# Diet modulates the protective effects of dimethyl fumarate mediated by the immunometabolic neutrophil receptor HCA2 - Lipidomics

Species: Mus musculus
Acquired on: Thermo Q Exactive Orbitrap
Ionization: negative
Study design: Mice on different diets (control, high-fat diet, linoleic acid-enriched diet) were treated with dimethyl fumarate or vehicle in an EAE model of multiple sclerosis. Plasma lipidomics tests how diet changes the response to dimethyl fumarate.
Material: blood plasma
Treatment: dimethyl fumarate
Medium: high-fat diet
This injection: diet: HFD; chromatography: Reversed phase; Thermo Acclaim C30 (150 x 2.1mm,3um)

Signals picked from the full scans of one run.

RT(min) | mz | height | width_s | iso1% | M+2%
6.95 | 1141.475 | 4.9e4 | 8 | - | -
6.95 | 1005.501 | 4.8e4 | 8 | - | -
6.95 | 763.560 | 4.5e4 | 10 | - | -
6.95 | 1076.459 | 3.8e4 | 12 | - | -
6.99 | 1516.836 | 3.9e5 | 11 | 82 | 39
6.99 | 890.518 | 1.2e5 | 13 | 62 | -
6.99 | 1289.758 | 1.0e5 | 9 | 72 | -
6.99 | 1540.815 | 7.4e4 | 9 | - | -
6.99 | 446.376 | 7.4e4 | 12 | - | -
6.99 | 801.539 | 4.6e4 | 12 | - | -
6.99 | 1073.488 | 3.9e4 | 10 | 82 | -
7.01 | 1472.827 | 4.1e5 | 11 | 79 | -
7.01 | 1026.494 | 9.3e4 | 14 | - | -
7.01 | 1584.824 | 8.0e4 | 7 | - | -
7.01 | 777.494 | 4.5e4 | 12 | - | -
7.04 | 738.508 | 5.4e5 | 15 | 44 | -
7.04 | 806.498 | 1.9e5 | 15 | 59 | -
7.04 | 832.540 | 1.2e5 | 13 | - | -
7.04 | 1189.756 | 1.2e5 | 20 | - | -
7.04 | 762.508 | 1.2e5 | 16 | 57 | -
7.04 | 1227.746 | 9.7e4 | 8 | 101 | -
7.07 | 915.599 | 6.5e5 | 10 | 62 | 21
7.07 | 1191.770 | 4.2e5 | 9 | 71 | 28
7.07 | 1574.737 | 3.7e5 | 9 | 88 | 35
7.07 | 1371.280 | 3.4e5 | 9 | 24 | -
7.07 | 969.609 | 3.1e5 | 10 | 61 | 26
7.07 | 652.456 | 2.5e5 | 10 | - | -
7.07 | 1405.274 | 2.4e5 | 7 | 104 | -
7.07 | 1254.766 | 2.1e5 | 9 | 86 | -
7.07 | 993.493 | 1.5e5 | 10 | 78 | -
7.07 | 1642.727 | 1.3e5 | 9 | 102 | -
7.07 | 1061.479 | 1.3e5 | 11 | - | -
7.07 | 1120.494 | 1.1e5 | 22 | 49 | -
7.07 | 1453.785 | 9.9e4 | 13 | - | -
7.07 | 625.415 | 9.2e4 | 8 | - | -
7.07 | 1520.766 | 8.2e4 | 8 | - | -
7.07 | 1455.749 | 7.5e4 | 10 | - | -
7.09 | 966.547 | 4.2e5 | 14 | 78 | 19
7.09 | 1034.535 | 3.3e5 | 12 | 53 | -
7.09 | 916.532 | 3.2e5 | 20 | 56 | -
7.09 | 925.506 | 2.6e5 | 12 | 45 | -
7.09 | 789.526 | 2.2e5 | 20 | 37 | -
7.09 | 1102.524 | 2.0e5 | 12 | 59 | -
7.09 | 838.539 | 1.9e5 | 14 | 71 | 30
7.09 | 722.498 | 1.7e5 | 14 | 51 | -
7.09 | 592.435 | 1.7e5 | 14 | - | -
7.09 | 1170.512 | 1.5e5 | 12 | - | -
7.09 | 1507.258 | 1.3e5 | 7 | - | -
7.09 | 1485.951 | 1.0e5 | 9 | - | -
7.09 | 872.544 | 8.6e4 | 14 | - | -
7.09 | 1188.482 | 8.3e4 | 20 | - | -
7.09 | 662.477 | 8.3e4 | 12 | - | -
7.09 | 1305.698 | 8.1e4 | 14 | - | -
7.09 | 616.461 | 8.1e4 | 12 | - | -
7.09 | 378.153 | 8.0e4 | 37 | - | -
7.09 | 555.442 | 6.9e4 | 46 | - | -
7.09 | 1803.063 | 6.2e4 | 9 | - | -
7.09 | 778.501 | 4.6e4 | 13 | - | -
7.14 | 689.523 | 4.5e5 | 9 | 30 | -
7.14 | 618.477 | 4.4e5 | 10 | 47 | -
7.14 | 2071.322 | 2.0e5 | 9 | 106 | 94
7.14 | 842.555 | 1.7e5 | 22 | 62 | -
7.14 | 1058.666 | 1.4e5 | 9 | - | -
7.14 | 843.503 | 1.4e5 | 12 | - | -
7.14 | 1131.750 | 1.2e5 | 9 | - | -
7.14 | 505.426 | 1.1e5 | 12 | - | -
7.14 | 966.501 | 9.9e4 | 15 | - | -
7.14 | 1007.472 | 9.6e4 | 15 | - | -
7.14 | 753.516 | 8.0e4 | 9 | - | -
7.14 | 1079.469 | 7.9e4 | 12 | - | -
7.14 | 787.559 | 7.9e4 | 10 | - | -
7.14 | 953.506 | 7.7e4 | 11 | - | -
7.14 | 885.520 | 7.5e4 | 11 | - | -
7.14 | 1790.038 | 6.4e4 | 12 | - | -
7.14 | 925.551 | 6.3e4 | 15 | - | -
7.14 | 1235.478 | 6.2e4 | 15 | - | -
7.14 | 1256.468 | 5.9e4 | 20 | - | -
7.14 | 943.496 | 5.4e4 | 15 | - | -
7.16 | 1017.500 | 7.8e5 | 14 | 48 | 14
7.16 | 1085.487 | 5.2e5 | 17 | 44 | 15
7.16 | 1446.102 | 3.5e5 | 9 | 90 | 40
7.16 | 1514.087 | 3.2e5 | 9 | 93 | 43
7.16 | 1582.073 | 3.2e5 | 7 | 93 | 34
7.16 | 984.520 | 2.5e5 | 19 | 78 | 23
7.16 | 1650.062 | 2.2e5 | 9 | 92 | -
7.16 | 1354.783 | 2.2e5 | 11 | 68 | -
7.16 | 918.546 | 2.1e5 | 15 | 45 | -
7.16 | 819.517 | 2.0e5 | 11 | 69 | -
7.16 | 759.567 | 2.0e5 | 13 | 40 | -
7.16 | 1052.507 | 1.8e5 | 24 | 56 | -
7.16 | 735.521 | 1.7e5 | 12 | 33 | 33
7.16 | 1718.052 | 1.7e5 | 9 | - | -
7.16 | 762.540 | 1.6e5 | 15 | - | -
7.16 | 871.496 | 1.6e5 | 14 | 32 | -
7.16 | 963.528 | 1.5e5 | 12 | - | -
7.16 | 939.485 | 1.5e5 | 14 | 44 | -
7.16 | 1787.039 | 1.4e5 | 12 | - | -
7.16 | 789.576 | 1.4e5 | 15 | - | -
7.16 | 803.508 | 1.4e5 | 15 | 73 | -
7.16 | 1289.447 | 1.4e5 | 21 | - | -
7.16 | 1031.515 | 1.3e5 | 15 | 57 | -
7.16 | 1099.503 | 1.1e5 | 12 | - | -
7.16 | 895.541 | 1.0e5 | 14 | 55 | -
7.16 | 712.537 | 1.0e5 | 9 | - | -
7.16 | 898.520 | 1.0e5 | 9 | - | -
7.16 | 1618.083 | 9.7e4 | 9 | - | -
7.16 | 1044.546 | 9.6e4 | 7 | 63 | -
7.16 | 1075.458 | 9.5e4 | 13 | - | -
7.16 | 818.536 | 8.8e4 | 10 | - | -
7.16 | 1686.070 | 8.4e4 | 7 | - | -
7.16 | 1011.483 | 8.4e4 | 9 | - | -
7.16 | 910.543 | 6.7e4 | 17 | - | -
7.16 | 993.538 | 6.4e4 | 12 | - | -
7.16 | 1077.457 | 6.2e4 | 17 | - | -
7.21 | 1153.475 | 3.0e5 | 17 | 60 | -
7.21 | 844.511 | 2.7e5 | 11 | 41 | -
7.21 | 1221.462 | 2.1e5 | 17 | 49 | -
7.21 | 1855.027 | 1.0e5 | 12 | - | -
7.21 | 1662.074 | 8.0e4 | 14 | - | -
7.21 | 686.479 | 7.5e4 | 14 | - | -
7.21 | 763.560 | 7.2e4 | 10 | - | -
7.21 | 1526.100 | 6.7e4 | 9 | - | -
7.21 | 830.527 | 6.6e4 | 11 | - | -
7.21 | 1167.490 | 6.4e4 | 28 | 88 | -
7.21 | 1729.056 | 5.8e4 | 22 | - | -
7.21 | 857.562 | 5.0e4 | 12 | - | -
7.25 | 1167.701 | 8.2e5 | 11 | 75 | 25
7.25 | 1474.827 | 7.5e5 | 11 | 70 | -
7.25 | 794.499 | 2.0e5 | 13 | - | -
7.25 | 579.439 | 1.9e5 | 69 | - | -
7.25 | 1542.813 | 1.6e5 | 8 | 86 | -
7.25 | 1303.675 | 1.1e5 | 8 | - | -
7.25 | 1477.837 | 8.2e4 | 8 | - | -
7.25 | 1500.083 | 5.1e4 | 8 | - | -
7.25 | 796.512 | 4.7e4 | 15 | - | -
7.25 | 1635.056 | 4.6e4 | 8 | - | -
7.29 | 1151.706 | 5.7e5 | 10 | 73 | 29
7.29 | 934.505 | 3.0e5 | 11 | 41 | 14
7.29 | 1127.706 | 2.1e5 | 10 | 56 | -
7.29 | 748.514 | 2.0e5 | 18 | 47 | -
7.29 | 1081.700 | 1.8e5 | 10 | 54 | -
7.29 | 1219.693 | 1.1e5 | 8 | - | -
7.29 | 1357.437 | 7.6e4 | 11 | - | -
7.29 | 1464.785 | 7.2e4 | 9 | - | -
7.29 | 688.492 | 6.3e4 | 13 | - | -
7.29 | 1567.066 | 5.4e4 | 10 | 122 | -
7.29 | 678.472 | 4.9e4 | 8 | - | -
7.29 | 782.497 | 4.0e4 | 8 | - | -
7.32 | 866.517 | 3.6e5 | 11 | 52 | 14
7.32 | 1396.794 | 2.6e5 | 14 | 75 | 32
7.32 | 1002.492 | 2.2e5 | 11 | 49 | -
7.32 | 812.545 | 1.8e5 | 14 | - | -
7.32 | 1287.743 | 1.7e5 | 9 | 57 | -
7.32 | 1070.481 | 1.6e5 | 14 | 58 | -
7.32 | 1138.468 | 1.0e5 | 14 | - | -
7.32 | 670.526 | 9.6e4 | 9 | - | -
7.32 | 873.671 | 8.6e4 | 17 | - | -
7.32 | 716.535 | 7.0e4 | 9 | - | -
7.32 | 1206.458 | 6.8e4 | 16 | - | -
7.32 | 1207.768 | 6.0e4 | 6 | 107 | -
7.32 | 1274.441 | 5.9e4 | 11 | - | -
7.32 | 841.644 | 5.1e4 | 8 | - | -
7.32 | 656.886 | 4.9e4 | 8 | - | -
7.35 | 831.503 | 2.1e5 | 12 | 55 | -
7.35 | 810.507 | 1.9e5 | 12 | 49 | -
7.35 | 856.514 | 1.1e5 | 14 | - | -
7.35 | 547.957 | 4.3e4 | 9 | - | -
7.38 | 760.492 | 2.7e5 | 14 | 45 | -
7.38 | 1643.102 | 9.5e4 | 7 | 92 | -
7.38 | 1020.485 | 7.2e4 | 17 | - | -
7.38 | 846.533 | 6.9e4 | 14 | - | -
7.38 | 1832.051 | 5.3e4 | 10 | - | -
7.38 | 409.311 | 3.9e4 | 24 | - | -
7.40 | 818.555 | 6.5e5 | 15 | 48 | 12
7.40 | 1282.484 | 2.1e5 | 15 | 62 | 25
7.40 | 1840.097 | 1.9e5 | 11 | 115 | -
7.40 | 1350.471 | 1.7e5 | 15 | 73 | -
7.40 | 720.444 | 1.6e5 | 14 | 38 | -
7.40 | 778.513 | 1.4e5 | 11 | - | -
7.40 | 932.520 | 1.3e5 | 15 | 67 | -
7.40 | 868.570 | 1.2e5 | 14 | 53 | -
7.40 | 2044.049 | 1.1e5 | 9 | - | -
7.40 | 1136.481 | 1.1e5 | 12 | 44 | -
7.40 | 959.535 | 1.1e5 | 12 | - | -
7.40 | 758.534 | 9.9e4 | 15 | 39 | -
7.40 | 956.565 | 9.8e4 | 12 | 72 | -
7.40 | 1092.539 | 9.5e4 | 11 | - | -
7.40 | 1024.550 | 9.4e4 | 14 | 60 | -
7.40 | 1576.113 | 9.0e4 | 7 | - | -
7.40 | 1095.511 | 8.6e4 | 12 | - | -
7.40 | 1231.488 | 8.5e4 | 10 | - | -
7.40 | 1309.530 | 8.3e4 | 14 | - | -
7.40 | 1711.084 | 8.3e4 | 12 | 145 | -
7.40 | 1204.469 | 8.1e4 | 12 | - | -
7.40 | 1163.497 | 8.0e4 | 15 | - | -
7.40 | 874.674 | 8.0e4 | 12 | - | -
7.40 | 2131.010 | 7.9e4 | 12 | - | -
7.40 | 1259.518 | 7.7e4 | 11 | - | -
7.40 | 1847.057 | 7.7e4 | 17 | 105 | 80
7.40 | 1779.068 | 7.7e4 | 17 | 109 | 91
7.40 | 1228.512 | 7.0e4 | 17 | - | -
7.40 | 1110.511 | 6.9e4 | 14 | 81 | -
7.40 | 1054.561 | 6.7e4 | 10 | - | -
7.40 | 1272.456 | 6.5e4 | 11 | - | -
7.40 | 1697.083 | 6.3e4 | 15 | - | -
7.40 | 1628.089 | 6.1e4 | 7 | 94 | -
7.40 | 1865.033 | 5.7e4 | 14 | 111 | -
7.40 | 1764.065 | 5.6e4 | 17 | - | -
7.40 | 1486.446 | 5.6e4 | 11 | - | -
7.40 | 1122.550 | 5.6e4 | 11 | - | -
7.40 | 1242.543 | 5.3e4 | 8 | - | -
7.40 | 1178.500 | 5.3e4 | 12 | - | -
7.40 | 1223.455 | 4.9e4 | 16 | - | -
7.40 | 1296.499 | 4.8e4 | 12 | - | -
7.45 | 1146.510 | 5.8e5 | 15 | 65 | 21
7.45 | 1214.497 | 4.3e5 | 15 | 58 | 25
7.45 | 1654.106 | 3.8e5 | 12 | 106 | -
7.45 | 1790.081 | 3.0e5 | 12 | 102 | 49
7.45 | 1722.095 | 2.9e5 | 14 | 108 | -
7.45 | 1858.065 | 2.6e5 | 14 | 93 | -
7.45 | 888.577 | 2.3e5 | 14 | 59 | -
7.45 | 864.532 | 2.2e5 | 14 | 47 | -
7.45 | 1460.825 | 2.2e5 | 12 | 80 | -
7.45 | 1772.112 | 2.2e5 | 11 | 103 | 52
7.45 | 1704.123 | 2.1e5 | 11 | 131 | 66
7.45 | 918.586 | 1.5e5 | 11 | 49 | -
7.45 | 1926.054 | 1.4e5 | 14 | 141 | -
7.45 | 891.550 | 1.4e5 | 14 | - | -
7.45 | 1000.507 | 1.3e5 | 14 | 75 | -
7.45 | 1909.088 | 1.3e5 | 11 | - | -
7.45 | 1068.493 | 1.1e5 | 15 | 76 | -
7.45 | 1994.040 | 1.0e5 | 11 | 103 | -
7.45 | 1027.525 | 9.7e4 | 14 | - | -
7.45 | 1154.458 | 9.5e4 | 11 | - | -
7.45 | 1418.460 | 9.4e4 | 12 | 80 | -
7.45 | 580.443 | 9.0e4 | 32 | - | -
7.45 | 886.542 | 8.8e4 | 12 | 59 | -
7.45 | 1160.527 | 8.7e4 | 12 | - | -
7.45 | 788.430 | 8.4e4 | 12 | - | -
7.45 | 2062.026 | 7.9e4 | 9 | 97 | -
7.45 | 821.581 | 7.3e4 | 11 | - | -
7.45 | 1661.069 | 7.1e4 | 16 | - | -
7.45 | 1173.557 | 6.7e4 | 8 | - | -
7.45 | 906.548 | 6.5e4 | 12 | - | -
7.45 | 856.418 | 6.4e4 | 11 | - | -
7.45 | 367.357 | 6.4e4 | 9 | - | -
7.45 | 958.529 | 6.3e4 | 8 | - | -
7.45 | 1042.524 | 6.2e4 | 14 | 100 | -
7.45 | 1113.481 | 6.1e4 | 12 | - | -
7.45 | 1191.534 | 5.6e4 | 11 | - | -
7.45 | 924.406 | 4.0e4 | 9 | - | -
7.48 | 771.566 | 7.8e5 | 16 | 46 | 14
7.48 | 1028.507 | 6.1e5 | 16 | 62 | 20
7.48 | 1096.493 | 3.7e5 | 16 | 75 | 22
7.48 | 1604.089 | 3.3e5 | 11 | 84 | -
7.48 | 1164.481 | 2.6e5 | 16 | 55 | -
7.48 | 1672.079 | 2.5e5 | 11 | 83 | -
7.48 | 1740.066 | 2.4e5 | 14 | 95 | -
7.48 | 711.545 | 2.1e5 | 16 | 59 | -
7.48 | 1808.050 | 2.1e5 | 11 | 83 | -
7.48 | 1422.809 | 1.8e5 | 11 | 72 | -
7.48 | 1232.468 | 1.7e5 | 17 | 65 | -
7.48 | 1114.465 | 1.5e5 | 10 | - | -
7.48 | 1555.076 | 1.4e5 | 10 | - | -
7.48 | 1690.052 | 1.3e5 | 10 | 89 | -
7.48 | 839.558 | 1.3e5 | 18 | - | -
7.48 | 1876.038 | 1.2e5 | 14 | 131 | -
7.48 | 1944.025 | 1.1e5 | 13 | 117 | -
7.48 | 871.590 | 1.1e5 | 12 | - | -
7.48 | 1622.064 | 1.1e5 | 14 | 108 | -
7.48 | 1300.454 | 1.1e5 | 16 | - | -
7.48 | 1758.042 | 1.1e5 | 12 | 75 | -
7.48 | 770.499 | 1.0e5 | 14 | - | -
7.48 | 824.464 | 8.5e4 | 12 | - | -
7.48 | 769.502 | 8.2e4 | 11 | - | -
7.48 | 975.534 | 7.6e4 | 14 | - | -
7.48 | 974.534 | 7.5e4 | 14 | - | -
7.48 | 1826.025 | 7.5e4 | 11 | - | -
7.48 | 1045.494 | 7.3e4 | 11 | - | -
7.48 | 1368.447 | 6.9e4 | 14 | - | -
7.48 | 2012.009 | 6.8e4 | 12 | 104 | -
7.48 | 1730.051 | 6.2e4 | 14 | - | -
7.48 | 2081.005 | 5.9e4 | 11 | - | -
7.48 | 1798.044 | 5.8e4 | 13 | - | -
7.53 | 842.516 | 6.7e5 | 13 | 47 | -
7.53 | 820.513 | 5.1e5 | 15 | 51 | -
7.53 | 910.504 | 4.7e5 | 15 | 47 | 16
7.53 | 978.491 | 3.5e5 | 13 | 49 | -
7.53 | 1046.478 | 2.3e5 | 13 | 48 | -
7.53 | 842.555 | 1.3e5 | 14 | - | -
7.53 | 1182.453 | 1.1e5 | 10 | - | -
7.53 | 855.502 | 7.4e4 | 13 | - | -
7.57 | 1540.813 | 3.1e5 | 10 | 83 | -
7.57 | 901.543 | 2.2e5 | 31 | - | -
7.57 | 696.542 | 1.3e5 | 10 | - | -
7.61 | 1072.494 | 4.2e5 | 11 | 68 | -
7.61 | 632.493 | 2.7e5 | 10 | - | -
7.61 | 916.532 | 2.6e5 | 13 | - | -
7.61 | 1140.482 | 1.9e5 | 13 | - | -
7.61 | 1373.796 | 1.4e5 | 13 | - | -
7.65 | 765.576 | 8.0e5 | 15 | 52 | -
7.65 | 1004.506 | 7.1e5 | 18 | 63 | 18
7.65 | 1624.076 | 4.5e5 | 18 | 128 | 89
7.65 | 1692.066 | 3.0e5 | 18 | 137 | -
7.65 | 705.554 | 2.8e5 | 18 | 30 | -
7.65 | 907.535 | 2.6e5 | 13 | - | -
7.65 | 795.518 | 2.5e5 | 11 | - | -
7.65 | 1760.057 | 2.5e5 | 21 | 135 | -
7.65 | 1580.088 | 2.3e5 | 15 | 138 | -
7.65 | 1648.077 | 2.0e5 | 18 | 85 | -
7.65 | 1716.070 | 2.0e5 | 15 | 85 | 62
7.65 | 1698.095 | 1.9e5 | 15 | 96 | -
7.65 | 1766.083 | 1.5e5 | 15 | 88 | -
7.65 | 1828.037 | 1.3e5 | 10 | - | -
7.65 | 1784.054 | 1.2e5 | 15 | 107 | -
7.65 | 1853.046 | 1.0e5 | 13 | - | -
7.65 | 1667.058 | 9.8e4 | 11 | - | -
7.70 | 1539.109 | 8.3e5 | 13 | 76 | -
7.70 | 786.508 | 8.3e5 | 16 | 56 | -
7.70 | 1556.089 | 5.7e5 | 16 | - | -
7.70 | 361.163 | 4.5e5 | 67 | 19 | -
7.70 | 1489.095 | 3.7e5 | 13 | 117 | -
7.70 | 1630.104 | 2.8e5 | 18 | 105 | -
7.70 | 844.570 | 1.9e5 | 20 | 64 | -
7.70 | 581.455 | 1.9e5 | 28 | - | -
7.70 | 2497.612 | 1.9e5 | 23 | 109 | -
7.70 | 935.538 | 1.5e5 | 16 | - | -
7.70 | 1598.069 | 1.4e5 | 15 | 84 | -
7.70 | 2658.580 | 1.4e5 | 41 | - | -
7.70 | 1734.047 | 1.2e5 | 11 | - | -
7.70 | 1803.043 | 6.0e4 | 16 | - | -
7.75 | 1742.080 | 8.2e5 | 16 | 125 | -
7.75 | 2480.641 | 6.9e5 | 13 | 77 | 46
7.75 | 2412.656 | 6.1e5 | 13 | - | -
7.75 | 1810.068 | 5.0e5 | 16 | 98 | -
7.75 | 1860.081 | 4.9e5 | 13 | 118 | -
7.75 | 894.587 | 4.9e5 | 13 | 49 | -
7.75 | 2462.666 | 4.6e5 | 16 | - | -
7.75 | 2548.630 | 4.5e5 | 13 | 75 | -
7.75 | 1122.509 | 4.5e5 | 19 | 55 | -
7.75 | 840.531 | 4.5e5 | 13 | 67 | -
7.75 | 2430.629 | 3.6e5 | 10 | 73 | 53
7.75 | 1878.054 | 3.0e5 | 16 | 99 | -
7.75 | 1928.069 | 3.0e5 | 10 | - | -
7.75 | 2363.639 | 2.9e5 | 16 | - | -
7.75 | 2529.655 | 2.8e5 | 20 | - | -
7.75 | 867.549 | 2.6e5 | 16 | - | -
7.75 | 932.564 | 2.6e5 | 13 | 55 | -
7.75 | 2615.609 | 2.5e5 | 13 | 153 | 100
7.75 | 745.505 | 1.8e5 | 18 | - | -
7.75 | 1000.550 | 1.7e5 | 13 | - | -
7.75 | 2684.590 | 1.7e5 | 13 | - | -
7.75 | 2566.605 | 1.6e5 | 23 | 104 | -
7.75 | 807.502 | 1.6e5 | 16 | - | -
7.75 | 741.473 | 1.0e5 | 19 | - | -
7.75 | 2591.599 | 9.6e4 | 33 | - | -
7.75 | 1850.057 | 9.5e4 | 15 | - | -
7.75 | 2635.585 | 9.2e4 | 19 | - | -
7.82 | 862.561 | 2.8e5 | 13 | - | -
7.82 | 1190.497 | 2.0e5 | 18 | - | -
7.82 | 2606.592 | 1.4e5 | 20 | 72 | -
7.82 | 1003.524 | 1.3e5 | 16 | - | -
7.82 | 405.189 | 1.3e5 | 61 | - | -
7.87 | 703.540 | 7.5e5 | 12 | - | -
7.87 | 1800.056 | 6.6e5 | 13 | - | -
7.87 | 2470.627 | 1.6e5 | 26 | 63 | -
7.87 | 2569.604 | 1.1e5 | 19 | - | -
7.87 | 808.551 | 1.0e5 | 30 | - | -
7.92 | 1775.052 | 8.3e5 | 12 | 92 | 48
7.92 | 771.519 | 5.7e5 | 16 | 38 | -
7.92 | 1843.038 | 4.0e5 | 12 | - | -
7.92 | 2521.599 | 3.2e5 | 19 | 71 | 64
7.92 | 2499.615 | 2.8e5 | 26 | 80 | 63
7.92 | 1911.029 | 2.4e5 | 12 | - | -
7.92 | 1845.047 | 2.2e5 | 26 | - | -
7.92 | 2444.632 | 2.2e5 | 16 | - | -
7.92 | 759.567 | 2.1e5 | 12 | - | -
7.92 | 2588.582 | 1.9e5 | 20 | 54 | 81
7.92 | 2624.583 | 1.6e5 | 19 | 181 | -
7.92 | 2546.593 | 1.5e5 | 23 | 113 | -
7.92 | 2600.588 | 1.5e5 | 23 | - | -
7.92 | 2649.582 | 1.4e5 | 23 | - | -
7.92 | 2655.570 | 1.4e5 | 29 | - | -
7.92 | 2580.601 | 1.3e5 | 26 | - | -
7.92 | 2604.592 | 1.1e5 | 20 | - | -
7.92 | 2609.585 | 1.0e5 | 33 | - | -
7.92 | 2629.573 | 9.8e4 | 26 | - | -
7.96 | 2389.670 | 7.1e5 | 13 | 144 | 106
7.96 | 1582.103 | 6.5e5 | 12 | 109 | 63
7.96 | 2457.657 | 6.3e5 | 13 | 155 | -
7.96 | 2420.628 | 5.7e5 | 12 | 155 | 105
7.96 | 826.627 | 5.4e5 | 13 | 44 | -
7.96 | 1700.111 | 5.1e5 | 16 | 109 | 66
7.96 | 1650.091 | 3.9e5 | 23 | 113 | -
7.96 | 782.535 | 3.8e5 | 12 | - | -
7.96 | 2488.612 | 3.5e5 | 15 | 157 | -
7.96 | 2460.662 | 3.3e5 | 13 | - | -
7.96 | 908.564 | 3.0e5 | 13 | 44 | -
7.96 | 826.457 | 3.0e5 | 13 | - | -
7.96 | 2556.599 | 2.9e5 | 15 | 122 | 95
